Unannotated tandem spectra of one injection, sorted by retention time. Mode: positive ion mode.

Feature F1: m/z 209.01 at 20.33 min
m/e, intensity
82.95, 5
92.87, 2
96.83, 5
106.97, 7
109.01, 7
110.93, 7
112.90, 3
118.78, 2
121.00, 3
122.86, 6
125.01, 17
134.96, 23
137.02, 9
148.97, 14
150.99, 17
153.02, 24
163.02, 4
164.99, 4
167.02, 13
167.99, 9
172.89, 3
175.01, 2
181.10, 5
187.90, 7
191.07, 34
193.01, 100
194.05, 10
209.09, 19

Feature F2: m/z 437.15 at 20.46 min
m/e, intensity
196.96, 5
205.11, 5
209.14, 5
211.02, 6
223.11, 10
237.06, 6
251.16, 16
263.02, 4
265.08, 15
269.19, 12
277.12, 5
279.03, 8
291.28, 12
293.19, 7
305.24, 8
307.20, 13
317.24, 6
348.96, 7
351.29, 6
373.26, 6
375.30, 10
377.11, 16
379.06, 15
383.22, 6
391.19, 6
401.34, 48
419.18, 100
437.21, 10

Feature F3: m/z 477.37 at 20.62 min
m/e, intensity
195.25, 4
249.06, 5
251.12, 9
262.99, 5
277.03, 3
291.32, 7
307.27, 6
319.26, 2
321.13, 3
329.21, 3
355.01, 9
361.09, 6
363.25, 8
375.38, 3
377.05, 2
389.27, 13
402.39, 3
403.30, 4
408.90, 2
415.40, 3
417.33, 15
419.16, 36
431.06, 4
433.46, 11
441.01, 11
459.29, 100
460.49, 9
477.26, 3

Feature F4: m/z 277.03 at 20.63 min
m/e, intensity
122.94, 9
126.97, 2
138.92, 2
148.99, 3
152.80, 4
165.07, 4
166.85, 2
173.11, 2
177.01, 10
179.03, 6
188.99, 8
201.01, 4
203.05, 4
205.09, 6
217.01, 8
219.02, 19
221.13, 7
231.00, 7
233.15, 9
235.10, 100
235.92, 4
241.08, 4
245.11, 5
247.06, 4
249.04, 6
259.14, 31
262.20, 2
277.13, 6

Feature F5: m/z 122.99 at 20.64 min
m/e, intensity
56.91, 2
80.95, 22
81.79, 100
94.96, 21
102.08, 5
122.94, 44

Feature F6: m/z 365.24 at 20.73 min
m/e, intensity
163.03, 5
191.16, 5
193.05, 14
207.14, 11
221.07, 7
244.98, 7
247.18, 7
251.11, 11
263.13, 5
265.10, 12
267.03, 7
277.21, 36
283.22, 7
291.22, 9
293.11, 43
303.24, 10
304.14, 5
305.26, 42
306.57, 10
307.18, 71
319.19, 44
320.10, 6
321.19, 14
329.31, 8
333.16, 5
337.18, 63
347.27, 100
365.19, 17

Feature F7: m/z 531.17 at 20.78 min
m/e, intensity
165.21, 19
179.03, 38
193.04, 20
195.02, 17
196.98, 52
211.01, 82
238.83, 14
253.13, 45
263.19, 17
267.08, 54
271.12, 100
277.10, 35
307.44, 15
325.04, 25
327.27, 45
335.29, 24
341.08, 93
369.16, 24
401.13, 86
425.15, 16
457.20, 21
473.22, 19
485.19, 25
487.45, 18
495.25, 23
501.15, 13
512.86, 29
513.48, 13

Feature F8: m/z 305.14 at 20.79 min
m/e, intensity
120.86, 4
123.07, 10
154.89, 8
161.03, 8
162.96, 5
164.92, 13
191.01, 10
193.03, 4
197.05, 4
211.23, 11
212.31, 10
218.92, 5
221.04, 10
230.99, 5
233.16, 6
235.10, 6
241.12, 5
243.25, 5
244.07, 5
247.21, 18
259.11, 14
261.17, 16
263.56, 30
269.20, 8
276.33, 4
287.14, 100
296.75, 4
305.09, 28

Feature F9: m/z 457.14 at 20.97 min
m/e, intensity
136.96, 100
165.00, 12
176.99, 11
178.00, 12
179.03, 26
193.07, 52
194.92, 15
197.02, 91
219.12, 18
221.17, 17
235.23, 24
250.99, 14
253.16, 59
255.16, 20
263.03, 14
264.98, 10
267.08, 73
294.97, 18
323.08, 13
324.55, 12
325.30, 16
327.12, 66
339.10, 14
369.19, 33
383.11, 14
393.27, 13
421.11, 9
439.46, 41

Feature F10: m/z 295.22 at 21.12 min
m/e, intensity
84.84, 2
122.94, 5
136.92, 2
138.99, 5
149.11, 4
160.97, 4
163.03, 2
164.86, 3
175.07, 3
179.04, 4
185.01, 3
193.06, 3
195.02, 6
203.06, 8
207.03, 8
221.04, 100
225.04, 3
233.22, 2
235.07, 6
237.00, 16
239.13, 47
249.13, 16
253.89, 2
259.27, 5
267.13, 3
277.17, 40

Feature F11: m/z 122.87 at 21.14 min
m/e, intensity
66.89, 3
78.99, 2
80.85, 21
81.80, 100
94.92, 20
101.82, 6
102.45, 5
122.76, 33

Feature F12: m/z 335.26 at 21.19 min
m/e, intensity
163.02, 3
192.97, 5
207.07, 2
221.10, 4
223.08, 3
234.97, 2
247.07, 38
249.08, 4
273.24, 15
274.12, 4
275.20, 7
277.09, 27
279.11, 2
289.26, 3
291.21, 4
307.05, 4
317.18, 100

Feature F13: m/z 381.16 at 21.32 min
m/e, intensity
169.05, 2
170.93, 100
173.01, 7
192.99, 4
195.11, 2
209.08, 3
222.94, 3
233.12, 3
251.14, 3
263.21, 6
279.11, 5
281.22, 2
293.21, 8
295.21, 3
307.13, 3
319.18, 5
321.25, 14
323.12, 9
335.16, 6
345.07, 3
363.16, 18

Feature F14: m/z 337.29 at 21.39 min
m/e, intensity
126.84, 58
128.86, 12
162.97, 7
179.04, 6
180.98, 9
190.98, 10
207.08, 6
222.99, 9
233.05, 14
235.15, 22
237.00, 10
249.18, 35
252.84, 14
260.99, 8
263.09, 12
275.25, 11
276.20, 36
277.14, 53
278.25, 8
279.16, 83
291.11, 20
293.17, 14
296.14, 8
299.38, 6
301.18, 17
309.16, 6
316.99, 7
319.18, 100

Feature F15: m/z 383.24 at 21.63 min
m/e, intensity
120.95, 15
122.91, 48
135.05, 22
136.86, 100
151.01, 11
162.99, 8
163.97, 27
164.98, 19
177.16, 10
178.16, 9
179.00, 36
181.03, 14
193.16, 12
208.93, 13
221.04, 13
234.95, 11
251.01, 10
253.04, 81
269.05, 12
277.19, 13
293.15, 13
295.17, 11
301.11, 8
309.19, 14
323.16, 15
341.36, 9
347.09, 11
365.16, 34

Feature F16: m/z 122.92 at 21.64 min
m/e, intensity
57.02, 6
66.87, 4
80.86, 42
81.85, 100
94.90, 29
102.35, 4
111.56, 5
122.96, 61

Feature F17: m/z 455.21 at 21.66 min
m/e, intensity
170.96, 10
196.97, 11
209.11, 7
211.04, 11
221.07, 10
223.09, 12
235.08, 8
251.16, 8
261.05, 22
263.18, 23
265.17, 25
267.13, 10
276.95, 9
279.18, 12
283.21, 8
291.18, 35
305.22, 8
307.18, 11
317.22, 11
325.24, 9
343.30, 10
345.16, 8
373.27, 19
383.28, 28
397.05, 9
401.21, 67
419.24, 100
437.22, 81

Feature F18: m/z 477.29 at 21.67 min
m/e, intensity
235.01, 5
249.12, 5
265.41, 5
277.13, 6
293.19, 6
295.09, 5
303.23, 4
305.31, 7
307.03, 7
324.41, 17
325.12, 8
337.31, 8
359.24, 8
361.00, 12
375.25, 10
377.39, 11
381.19, 4
389.24, 29
403.13, 8
415.26, 12
417.24, 38
419.26, 27
431.25, 5
433.38, 12
436.18, 5
441.32, 25
459.34, 100
477.42, 17

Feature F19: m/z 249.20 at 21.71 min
m/e, intensity
121.12, 8
122.98, 6
130.93, 8
132.94, 6
134.96, 7
137.07, 19
147.03, 6
151.10, 11
152.90, 6
160.95, 9
167.03, 5
174.99, 10
176.92, 8
179.07, 4
187.15, 5
189.09, 16
190.99, 44
193.08, 14
202.88, 15
203.97, 5
205.30, 15
207.18, 11
207.99, 15
221.15, 14
228.19, 4
231.16, 100
240.72, 8
249.22, 15

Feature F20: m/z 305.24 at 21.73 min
m/e, intensity
108.91, 11
122.98, 14
135.03, 11
165.04, 6
179.25, 8
183.18, 9
187.34, 7
191.02, 7
193.11, 7
205.02, 5
207.21, 13
209.03, 7
213.16, 10
216.95, 8
221.11, 6
231.18, 5
233.15, 6
244.99, 28
247.16, 33
259.00, 33
261.20, 11
263.09, 12
263.94, 8
267.13, 7
269.18, 41
277.23, 10
287.16, 100
305.28, 32

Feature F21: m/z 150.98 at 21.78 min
m/e, intensity
70.86, 4
80.89, 15
92.91, 8
94.90, 77
104.88, 2
106.91, 5
108.89, 100
109.82, 67
123.00, 19
130.15, 4
132.98, 18
150.94, 4

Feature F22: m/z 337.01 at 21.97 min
m/e, intensity
122.90, 16
134.97, 7
139.19, 9
162.91, 10
192.98, 8
207.01, 7
209.14, 10
221.04, 7
227.16, 8
235.14, 19
236.85, 10
248.48, 12
249.24, 49
250.99, 16
263.13, 13
265.05, 7
275.33, 34
276.34, 27
277.13, 36
278.17, 21
279.20, 79
291.15, 23
293.21, 15
296.05, 9
301.39, 9
318.16, 19
319.20, 100
337.19, 11

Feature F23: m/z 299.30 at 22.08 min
m/e, intensity
99.01, 36
107.07, 7
108.94, 9
111.11, 7
190.98, 6
193.86, 12
199.06, 10
210.93, 6
221.10, 11
225.05, 21
233.09, 9
235.14, 7
238.21, 45
238.97, 7
240.77, 13
245.20, 8
252.99, 22
254.31, 31
255.06, 7
255.89, 10
258.13, 7
262.96, 11
268.26, 66
271.27, 81
278.31, 11
281.13, 100
282.15, 13
289.98, 16

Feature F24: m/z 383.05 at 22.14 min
m/e, intensity
120.94, 21
122.88, 64
134.98, 17
136.91, 88
150.94, 22
162.92, 9
164.04, 27
178.02, 25
179.06, 53
180.96, 12
192.95, 19
235.14, 10
237.14, 11
239.03, 18
248.88, 9
251.15, 14
252.90, 100
277.05, 10
294.29, 9
295.11, 11
297.08, 8
309.06, 20
314.80, 9
323.05, 17
325.22, 16
347.24, 12
364.29, 22
365.22, 49

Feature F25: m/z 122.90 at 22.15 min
m/e, intensity
56.88, 4
66.87, 5
80.86, 45
81.87, 100
94.87, 63
99.89, 4
102.41, 2
122.99, 67

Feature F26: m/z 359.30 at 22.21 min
m/e, intensity
138.78, 1
172.78, 2
180.95, 3
185.12, 4
196.98, 2
201.11, 2
211.06, 2
221.28, 2
231.14, 1
237.08, 1
242.37, 3
255.12, 3
260.81, 1
265.26, 1
277.19, 2
285.20, 4
298.29, 30
299.27, 3
301.05, 7
311.16, 1
313.37, 2
317.11, 1
317.79, 1
321.16, 4
323.47, 1
329.34, 2
341.31, 26
359.23, 100

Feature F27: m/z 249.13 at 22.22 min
m/e, intensity
82.91, 12
106.95, 11
109.04, 8
112.90, 8
120.92, 6
123.05, 13
125.01, 7
134.94, 24
137.08, 5
138.82, 14
151.03, 10
161.07, 10
165.06, 13
166.91, 5
174.95, 22
176.90, 9
189.09, 15
191.01, 81
192.96, 10
203.19, 45
205.17, 13
207.18, 18
208.03, 34
213.09, 33
221.15, 35
225.84, 8
231.03, 100
231.95, 4

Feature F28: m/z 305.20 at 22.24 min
m/e, intensity
118.98, 5
122.90, 13
151.16, 7
154.13, 6
172.99, 11
177.07, 11
191.13, 7
192.99, 12
203.06, 11
205.11, 11
206.93, 7
213.10, 6
217.03, 24
231.22, 9
241.03, 100
243.21, 10
245.12, 63
246.95, 29
249.26, 19
258.15, 5
259.13, 40
263.17, 9
264.06, 12
269.29, 36
270.12, 18
277.22, 17
287.16, 63
305.06, 40

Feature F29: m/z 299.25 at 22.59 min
m/e, intensity
98.90, 28
122.97, 7
164.89, 9
166.94, 7
171.16, 7
182.61, 10
190.00, 8
210.16, 8
211.08, 43
224.54, 7
227.24, 9
237.89, 11
238.94, 16
241.06, 22
243.09, 10
253.23, 74
254.18, 68
255.10, 12
256.28, 12
263.14, 20
265.20, 8
267.02, 16
268.26, 91
271.24, 13
279.20, 14
281.12, 100
282.20, 26
284.35, 19

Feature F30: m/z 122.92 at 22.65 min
m/e, intensity
56.82, 3
66.93, 3
78.71, 3
80.86, 45
81.84, 66
94.93, 43
102.32, 4
122.95, 100

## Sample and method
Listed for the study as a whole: Echinacea purpurea, Withania somnifera, Actaea racemosa
Acquired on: LTQ XL
Material: commercial supplement
Project: Analysis of botanicals and botanical supplements by LC-MS/MS-based molecular networking: approaches for annotating plant metabolites and authentication
Repository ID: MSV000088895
